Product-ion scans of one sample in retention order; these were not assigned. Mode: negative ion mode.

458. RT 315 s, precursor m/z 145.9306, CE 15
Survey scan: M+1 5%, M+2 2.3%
119.1902|100

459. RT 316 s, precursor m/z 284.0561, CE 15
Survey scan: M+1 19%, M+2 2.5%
76.9694|66
99.0086|49
125.0239|25
131.8974|29
132.9043|34
134.9037|23
147.9081|100
149.9083|48
150.0327|25
150.9057|34
151.9158|16
151.9208|38
153.9211|31
161.0977|23
195.9085|72
218.0207|29
230.8474|54

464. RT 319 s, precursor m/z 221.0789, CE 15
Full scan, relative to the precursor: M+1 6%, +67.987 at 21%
145.0625|100

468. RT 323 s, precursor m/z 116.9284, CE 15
66.6365|41
82.2676|50
99.9252|100

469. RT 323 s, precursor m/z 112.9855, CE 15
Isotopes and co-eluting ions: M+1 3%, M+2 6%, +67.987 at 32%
99.9280|100

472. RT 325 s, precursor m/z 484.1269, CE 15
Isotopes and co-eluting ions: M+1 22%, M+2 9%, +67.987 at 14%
159.0454|6
272.1285|100
273.1335|15
307.0926|5
484.1294|17

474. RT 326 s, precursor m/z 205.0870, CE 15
106.0414|21
155.6593|32
161.0944|100

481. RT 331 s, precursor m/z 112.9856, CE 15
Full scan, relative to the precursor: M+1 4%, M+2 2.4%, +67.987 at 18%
71.2646|100
99.9249|46

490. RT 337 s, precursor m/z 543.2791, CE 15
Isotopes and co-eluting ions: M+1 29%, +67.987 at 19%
85.0283|1
112.0176|1
113.0234|2
319.0951|2
320.0959|1
321.1035|2
339.1052|1
425.2572|1
461.1459|2
478.2769|1
492.7712|1
496.1310|1
510.3837|1
520.4202|1
525.2628|1
526.2657|1
527.2871|1
543.2783|100

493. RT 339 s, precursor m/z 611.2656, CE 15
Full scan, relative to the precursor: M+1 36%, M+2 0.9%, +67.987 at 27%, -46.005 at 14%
102.9571|46
255.0297|40
275.0206|37
297.1171|54
320.0962|83
335.9937|41
344.8943|63
361.1169|43
403.8525|40
409.7392|47
429.7770|47
438.2786|41
458.7704|74
496.1315|100
535.2538|67
543.2805|93
565.2712|61
566.2676|44

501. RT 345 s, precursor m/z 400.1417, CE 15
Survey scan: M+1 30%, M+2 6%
191.1062|3
219.1019|100
220.1049|20
236.1286|7
320.1865|58
321.1890|14
400.1419|68

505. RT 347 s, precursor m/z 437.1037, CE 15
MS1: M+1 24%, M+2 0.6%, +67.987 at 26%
102.9483|43
123.9030|27
145.9336|38
147.0411|39
148.8987|77
164.9297|27
191.9196|34
207.8621|38
242.8405|61
242.8606|38
243.8775|50
261.1128|100
283.0984|42
288.1111|28
288.1562|30
305.7675|51
313.1584|38
365.0946|32

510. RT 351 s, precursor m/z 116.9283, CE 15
99.9266|100
100.9233|96

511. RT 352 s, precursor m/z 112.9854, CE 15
99.9229|100

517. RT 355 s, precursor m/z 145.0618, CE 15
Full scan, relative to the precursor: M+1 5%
69.8614|100
81.0304|60

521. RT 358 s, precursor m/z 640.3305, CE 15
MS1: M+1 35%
113.0263|10
133.8458|9
147.0663|9
154.9397|8
277.0650|8
346.8722|9
354.7673|8
360.2157|9
464.2976|29
478.1600|8
511.2179|10
522.9734|9
526.1143|9
542.3629|9
563.1562|17
573.9132|14
582.0482|10
640.3345|100

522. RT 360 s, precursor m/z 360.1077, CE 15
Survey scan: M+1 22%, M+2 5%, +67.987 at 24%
102.9894|53
117.0343|45
119.0514|68
124.0094|27
132.0585|44
141.0312|47
162.0208|54
162.0931|39
166.9977|36
184.0023|100
201.9765|49
223.0958|45
229.1199|39
234.0805|52
274.1873|28
294.1248|31
295.0401|33
319.1458|51

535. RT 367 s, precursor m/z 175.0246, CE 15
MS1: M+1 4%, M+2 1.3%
160.8898|100

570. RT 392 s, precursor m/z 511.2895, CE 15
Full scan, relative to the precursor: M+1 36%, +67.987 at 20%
96.9616|38
110.9544|35
130.9683|36
216.0716|27
257.1374|41
267.0612|32
297.1399|34
298.1405|50
298.1458|56
307.0534|43
307.1720|24
337.0261|23
370.0558|27
429.2075|24
431.1514|29
440.8449|34
465.2546|38
511.2884|100

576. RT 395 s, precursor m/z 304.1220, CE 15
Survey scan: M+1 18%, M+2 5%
71.9479|34
86.9761|26
133.0279|100
162.0216|32
162.0323|53
163.0753|32
177.0542|26
190.0074|29
191.1026|90
207.8589|29
211.0399|29
220.0658|29
227.0798|34
247.0923|38
261.0582|25
261.0927|25
263.2003|28
288.1663|53

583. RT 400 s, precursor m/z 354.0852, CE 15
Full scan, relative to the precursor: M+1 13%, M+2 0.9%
121.0301|15
146.0369|13
159.0457|6
160.0490|16
175.8628|12
183.0127|31
187.0429|7
201.9737|5
202.0825|8
230.1202|10
251.1242|6
272.1242|15
272.1310|35
273.1324|100
274.1338|33
274.1400|8
276.1578|7
354.0808|8

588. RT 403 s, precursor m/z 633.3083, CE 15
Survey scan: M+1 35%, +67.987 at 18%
93.0346|19
101.0215|17
112.9867|14
113.0222|16
237.9193|16
255.1983|14
288.7473|17
305.1587|53
310.0159|16
315.1228|18
333.2080|17
387.1015|14
498.1741|14
565.3055|20
577.2606|16
578.2075|18
587.2869|35
633.3113|100

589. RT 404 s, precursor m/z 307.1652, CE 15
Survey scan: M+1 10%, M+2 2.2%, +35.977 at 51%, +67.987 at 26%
85.0289|32
133.0650|53
137.0260|57
139.0379|79
148.0545|35
152.0124|49
164.0447|37
166.0219|34
180.0420|100
183.0117|58
187.0746|38
214.0358|35
215.0441|91
217.0852|56
229.1492|45
240.1333|42
250.1203|53
265.1444|35

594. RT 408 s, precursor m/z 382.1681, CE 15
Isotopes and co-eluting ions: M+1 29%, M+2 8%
80.9649|31
95.9673|35
113.0248|28
150.0174|46
177.1668|87
193.0259|43
221.1885|36
247.8472|33
249.0360|31
249.1073|47
292.1893|72
296.9400|33
297.1173|48
309.8273|37
310.1595|37
316.1201|100
327.2187|39
336.9177|33

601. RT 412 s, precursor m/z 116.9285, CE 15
99.9269|100
100.1277|37
116.9277|22

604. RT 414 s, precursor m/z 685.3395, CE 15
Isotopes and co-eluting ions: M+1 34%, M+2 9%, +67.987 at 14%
150.0215|4
175.0251|4
255.1628|5
309.1023|4
317.1627|5
325.1327|5
331.1756|81
332.1750|6
342.9992|4
402.7057|6
510.3575|4
549.0609|4
556.5010|4
557.1226|4
582.7703|4
606.8775|5
681.5500|6
685.3397|100

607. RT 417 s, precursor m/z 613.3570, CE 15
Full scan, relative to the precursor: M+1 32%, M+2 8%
112.9844|9
116.9261|13
178.0966|12
189.9751|60
190.9781|13
193.9762|7
227.1279|8
271.1765|10
275.0260|8
336.9496|25
407.0848|13
459.2359|11
487.0756|8
505.3141|12
529.9229|11
567.3139|84
568.3203|44
613.3544|100

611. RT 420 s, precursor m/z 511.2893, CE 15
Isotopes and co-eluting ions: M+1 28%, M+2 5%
85.0290|2
89.0249|1
113.0231|1
113.0262|1
162.0704|1
333.2098|1
334.2084|3
335.2229|1
337.2346|1
393.2695|1
446.2899|1
447.2886|1
457.1665|1
493.2740|1
511.2894|100

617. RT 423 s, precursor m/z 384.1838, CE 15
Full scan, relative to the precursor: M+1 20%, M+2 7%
138.0515|9
161.0248|17
163.0409|7
209.1372|81
210.1380|17
211.1320|7
235.1517|100
236.1548|27
244.2059|12
262.1649|9
290.1043|7
293.1231|6
305.1371|64
305.1753|13
306.1478|10
325.9330|8
370.7888|7
384.1859|7

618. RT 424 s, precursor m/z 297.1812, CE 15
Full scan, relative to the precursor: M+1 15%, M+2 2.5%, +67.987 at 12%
98.9559|84
102.0596|51
109.0273|42
119.0514|75
129.0562|47
143.9423|29
145.0623|100
179.1445|71
191.1443|36
207.8576|44
217.1608|56
217.9845|58
236.1670|31
251.1179|40
256.1352|33
271.1515|36
274.7849|65
281.1175|49

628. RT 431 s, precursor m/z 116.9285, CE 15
89.1229|10
99.9254|100
100.0009|20
100.9212|13
107.9912|11
116.9298|59

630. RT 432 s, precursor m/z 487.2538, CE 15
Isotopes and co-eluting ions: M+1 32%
117.0175|69
129.1280|38
154.9400|57
156.0331|39
164.0838|74
197.1923|33
218.8726|48
313.2323|32
325.0620|38
327.8701|33
359.1488|73
377.1146|37
407.0739|41
419.2593|54
421.2211|30
427.2707|46
444.2762|88
487.2546|100

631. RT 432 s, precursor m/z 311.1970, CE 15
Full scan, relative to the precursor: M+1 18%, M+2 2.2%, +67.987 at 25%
96.9572|10
101.9330|14
124.0079|9
153.8832|16
159.8521|13
174.9326|11
175.0258|12
182.0886|15
183.0124|100
183.0458|11
184.8813|14
250.1529|11
252.9185|17
267.1625|19
271.1470|13
283.2239|10
296.1985|14
309.0906|14

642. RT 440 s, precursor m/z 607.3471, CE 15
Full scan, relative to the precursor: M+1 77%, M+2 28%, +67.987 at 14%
112.9830|37
150.9064|25
237.1613|18
271.1704|45
291.1558|28
375.1684|18
390.1699|18
398.2746|19
405.3907|25
420.2749|22
431.3127|37
432.3083|31
432.3216|21
433.1149|50
473.2776|44
490.3183|31
555.7405|22
607.3431|100

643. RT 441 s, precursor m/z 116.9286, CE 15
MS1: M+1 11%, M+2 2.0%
99.9270|100
99.9826|25
100.9276|23
101.9230|14
102.0256|9
116.9279|20

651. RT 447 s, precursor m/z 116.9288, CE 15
50.0354|11
54.0818|14
71.0064|28
73.0910|19
84.9587|12
99.9249|100
99.9286|27
103.0450|15
116.9286|15

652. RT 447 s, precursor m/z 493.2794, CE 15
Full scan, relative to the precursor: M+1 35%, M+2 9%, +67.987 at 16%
96.9916|19
138.0663|24
166.9398|34
173.1223|19
201.1263|23
205.9793|24
235.8331|26
245.1559|30
311.2505|24
317.2147|23
319.2248|19
341.1415|55
379.0148|19
427.2322|21
449.2025|21
450.3316|24
475.0333|29
493.2819|100

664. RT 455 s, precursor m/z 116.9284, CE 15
99.9264|100
100.9266|34
116.9299|38

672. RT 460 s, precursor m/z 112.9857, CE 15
52.8207|11
97.9319|33
99.9263|100
100.1055|18

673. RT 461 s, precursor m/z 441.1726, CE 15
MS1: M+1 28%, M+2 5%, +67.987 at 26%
96.9903|24
102.9494|28
114.0285|33
150.9169|30
218.8747|26
236.8794|26
240.9706|98
254.8626|33
262.1411|33
268.1632|59
276.0311|86
280.8552|33
285.0632|100
292.8886|42
305.1898|36
364.1762|35
371.1092|55
398.2229|24

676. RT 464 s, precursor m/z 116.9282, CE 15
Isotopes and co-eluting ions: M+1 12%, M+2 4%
99.9253|100
100.9216|13
100.9261|67
101.9231|23
116.9277|81

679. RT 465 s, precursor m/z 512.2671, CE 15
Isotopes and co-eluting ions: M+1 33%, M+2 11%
130.9658|65
166.9214|50
174.9558|61
191.1202|58
222.8727|48
321.2795|41
324.2188|65
325.1853|61
336.7649|50
357.2152|48
427.2280|58
433.3207|82
444.2257|48
445.2776|80
445.2945|95
447.1649|52
447.2241|95
512.2614|100

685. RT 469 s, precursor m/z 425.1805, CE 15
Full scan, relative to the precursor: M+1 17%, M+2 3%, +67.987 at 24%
100.9326|19
114.9354|22
150.0175|21
190.9255|35
211.8914|25
225.0926|18
225.1862|100
232.9933|23
280.1748|26
290.0466|19
326.1938|36
358.1938|25
361.1435|22
379.2807|23
385.1595|31
404.0291|25

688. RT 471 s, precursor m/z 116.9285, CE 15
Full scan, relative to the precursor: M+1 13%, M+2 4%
67.9792|8
83.9310|12
99.9259|100
99.9747|10
100.9278|18
102.1339|9
116.9285|22

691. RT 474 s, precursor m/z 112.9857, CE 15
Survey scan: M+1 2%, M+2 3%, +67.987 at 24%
97.9306|12
99.9266|100

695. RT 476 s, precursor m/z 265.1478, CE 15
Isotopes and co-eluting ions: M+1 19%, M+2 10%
79.9561|16
96.9600|66
99.9241|9
106.9275|10
115.9041|12
132.9063|10
184.0205|9
208.1769|21
209.0770|24
251.0495|13
252.0518|12
265.1451|100

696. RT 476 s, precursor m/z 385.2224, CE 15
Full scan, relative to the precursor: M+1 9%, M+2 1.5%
62.8981|31
92.9208|51
127.0525|38
138.0314|34
138.9160|88
180.0279|43
184.0764|54
186.0124|36
199.0551|44
206.8998|36
233.1331|28
243.8791|100
249.1615|33
272.1037|51
299.1424|26
303.8761|26
327.1853|38
341.2729|51

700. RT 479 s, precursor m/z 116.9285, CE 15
99.9263|100
100.9267|18
101.9246|40
116.9273|34

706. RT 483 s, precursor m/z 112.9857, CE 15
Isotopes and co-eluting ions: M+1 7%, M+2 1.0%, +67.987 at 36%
99.9258|100
100.6403|26
104.8808|14

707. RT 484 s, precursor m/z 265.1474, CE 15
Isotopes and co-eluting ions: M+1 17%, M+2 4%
154.0256|14
159.8887|12
165.9810|18
265.1454|100

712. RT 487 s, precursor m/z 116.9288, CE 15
99.9263|100
101.9239|13
101.9297|20
116.9277|24

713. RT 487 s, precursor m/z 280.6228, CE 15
95.0133|33
96.9594|67
99.9265|38
100.9322|44
116.9269|100
133.0180|56
133.8941|60
160.0529|29
166.8665|27
194.0068|79
196.0224|33
197.0300|35
200.8784|58
210.0342|42
217.1578|50

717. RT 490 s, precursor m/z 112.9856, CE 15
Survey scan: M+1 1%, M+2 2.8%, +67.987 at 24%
70.9069|26
91.8664|14
98.0816|13
99.9241|100
99.9279|54

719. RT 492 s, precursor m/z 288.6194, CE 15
79.9585|100
96.9605|67
99.9265|77
124.0055|70
227.1911|57
230.8374|70
243.8667|63

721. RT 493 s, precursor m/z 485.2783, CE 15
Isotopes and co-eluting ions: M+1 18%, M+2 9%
99.9266|35
100.9342|13
139.0399|11
144.9200|13
171.8768|11
193.1597|18
216.8306|35
259.8712|15
278.0163|13
283.1080|16
283.1201|19
326.1902|16
333.0304|27
356.7372|11
441.3284|31
442.2629|13
459.1321|12
485.2786|100

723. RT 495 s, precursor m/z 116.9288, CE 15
73.0598|20
78.9855|23
99.9258|100
100.9272|52
116.9294|88

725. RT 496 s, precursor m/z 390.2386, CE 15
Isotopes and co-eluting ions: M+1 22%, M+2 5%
163.0403|1
175.0149|12
176.0165|1
184.0189|1
230.0914|1
248.1042|10
249.1093|2
289.1549|3
300.1346|1
305.1717|4
306.1740|1
325.1843|3
326.1921|1
332.1610|4
333.1638|1
372.2276|17
373.2318|3
390.2384|100

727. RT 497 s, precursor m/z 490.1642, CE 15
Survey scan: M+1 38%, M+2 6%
116.9268|29
128.9267|12
204.9017|20
222.0673|22
267.0740|16
267.0810|24
271.8373|12
272.7870|19
283.1091|100
284.1123|20
332.0320|35
388.2253|33
389.1041|14
390.1094|19
400.1787|16
447.2356|23
447.2683|15
490.1654|74

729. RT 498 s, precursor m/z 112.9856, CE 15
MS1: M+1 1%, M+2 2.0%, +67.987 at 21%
94.9613|29
97.9282|12
99.9260|100
108.0306|12

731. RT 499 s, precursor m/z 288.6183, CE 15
99.8519|34
100.9256|63
157.0305|44
171.0245|45
174.9721|47
197.9242|100
263.1720|63

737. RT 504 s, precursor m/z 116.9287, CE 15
99.9261|100
100.1192|10
100.9238|10
100.9276|12
116.9296|6

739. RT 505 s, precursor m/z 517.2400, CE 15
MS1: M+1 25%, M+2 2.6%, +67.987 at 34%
57.0145|67
75.0092|82
116.9290|48
146.0042|48
202.8541|82
223.2614|85
248.9577|48
255.2332|64
257.2450|73
297.1589|70
325.1787|52
409.1984|94
445.5102|100
450.1019|55
453.8058|64

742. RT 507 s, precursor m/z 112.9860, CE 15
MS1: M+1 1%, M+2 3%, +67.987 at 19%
56.3466|13
97.9327|13
99.9249|100

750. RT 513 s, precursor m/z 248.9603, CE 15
207.2376|90
232.8268|100

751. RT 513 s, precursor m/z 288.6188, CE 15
96.9597|36
115.9230|100
148.8980|69
175.8619|71
185.0475|48
228.8752|52
229.1631|81

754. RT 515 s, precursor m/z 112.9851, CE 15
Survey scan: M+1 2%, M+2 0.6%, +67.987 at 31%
99.9261|100
100.1063|21

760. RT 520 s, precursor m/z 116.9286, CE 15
99.9261|100
100.0861|9
101.7968|7
116.9287|30

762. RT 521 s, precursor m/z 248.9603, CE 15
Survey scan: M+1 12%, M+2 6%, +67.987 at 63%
147.0452|65
232.8246|100

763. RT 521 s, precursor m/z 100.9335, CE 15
83.9296|100
100.9349|91

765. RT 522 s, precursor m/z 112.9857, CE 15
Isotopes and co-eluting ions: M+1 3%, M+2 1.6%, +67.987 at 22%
85.0246|44
89.1248|23
90.0798|64
94.9126|23
99.9244|100

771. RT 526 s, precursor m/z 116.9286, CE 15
61.9968|7
99.9255|100
100.0629|8
100.1097|11
100.9277|15
113.0228|8
114.0272|10
116.9312|46

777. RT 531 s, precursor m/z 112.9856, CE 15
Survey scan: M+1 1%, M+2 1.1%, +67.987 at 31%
54.5064|12
55.6274|9
57.0376|4
59.5834|14
60.1752|6
61.4472|6
62.3010|15
65.5430|5
66.2943|5
68.3669|12
75.2995|6
89.1434|8
98.7477|6
99.9253|100
100.1407|8
101.8391|10
105.6601|5
107.3777|5

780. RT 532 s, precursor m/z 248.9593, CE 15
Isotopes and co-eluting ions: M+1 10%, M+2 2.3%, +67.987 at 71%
114.9352|76
120.9425|39
133.8999|100
196.9908|48
221.1561|52

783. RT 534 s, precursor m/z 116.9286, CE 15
64.0053|15
76.0681|60
76.9864|14
83.0340|15
99.9209|11
99.9268|81
100.9256|48
101.9285|19
116.9300|100

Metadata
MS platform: Waters SYNAPT G2-S
